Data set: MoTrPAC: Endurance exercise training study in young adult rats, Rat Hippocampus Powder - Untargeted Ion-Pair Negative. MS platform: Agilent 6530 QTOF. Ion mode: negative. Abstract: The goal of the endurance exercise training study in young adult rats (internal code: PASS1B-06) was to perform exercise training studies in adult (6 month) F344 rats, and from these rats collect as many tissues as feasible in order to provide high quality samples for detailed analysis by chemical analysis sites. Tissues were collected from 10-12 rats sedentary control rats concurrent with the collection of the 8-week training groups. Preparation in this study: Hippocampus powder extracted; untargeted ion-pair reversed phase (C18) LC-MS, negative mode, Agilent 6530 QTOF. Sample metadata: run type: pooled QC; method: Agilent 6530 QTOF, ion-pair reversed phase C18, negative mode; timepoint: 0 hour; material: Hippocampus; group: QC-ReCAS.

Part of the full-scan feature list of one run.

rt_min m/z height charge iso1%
16.22 713.555 7.4e2 - -
16.23 424.190 1.0e3 - -
16.23 818.621 8.3e2 - -
16.23 535.412 7.4e2 - -
16.23 841.421 6.9e2 - -
16.25 648.471 1.7e3 1 53
16.25 792.581 1.4e3 - -
16.25 423.262 1.3e3 1 42
16.25 621.556 8.9e2 - -
16.25 1080.949 7.5e2 - -
16.25 821.036 6.5e2 - -
16.27 612.546 2.1e3 - -
16.27 1059.157 1.2e3 - -
16.27 697.213 1.1e3 - -
16.27 974.182 8.9e2 - -
16.27 768.547 8.2e2 - -
16.27 1144.130 6.8e2 - -
16.28 719.246 1.3e3 - -
16.28 889.201 1.2e3 - -
16.28 578.347 1.2e3 - -
16.28 613.238 7.7e2 - -
16.28 570.331 7.6e2 - -
16.28 954.254 7.0e2 - -
16.30 634.272 1.3e3 - -
16.30 804.225 1.2e3 1 64
16.30 616.214 8.4e2 - -
16.30 826.017 7.7e2 - -
16.30 546.317 7.6e2 - -
16.32 549.291 2.2e3 - -
16.32 270.252 1.5e3 - -
16.32 569.357 1.1e3 - -
16.32 984.819 1.0e3 - -
16.32 623.350 1.0e3 - -
16.32 496.305 8.6e2 - -
16.32 410.163 8.4e2 - -
16.33 351.252 1.6e3 - -
16.33 426.235 9.3e2 - -
16.33 1009.838 8.7e2 - -
16.33 770.492 7.8e2 - -
16.33 1003.999 6.7e2 - -
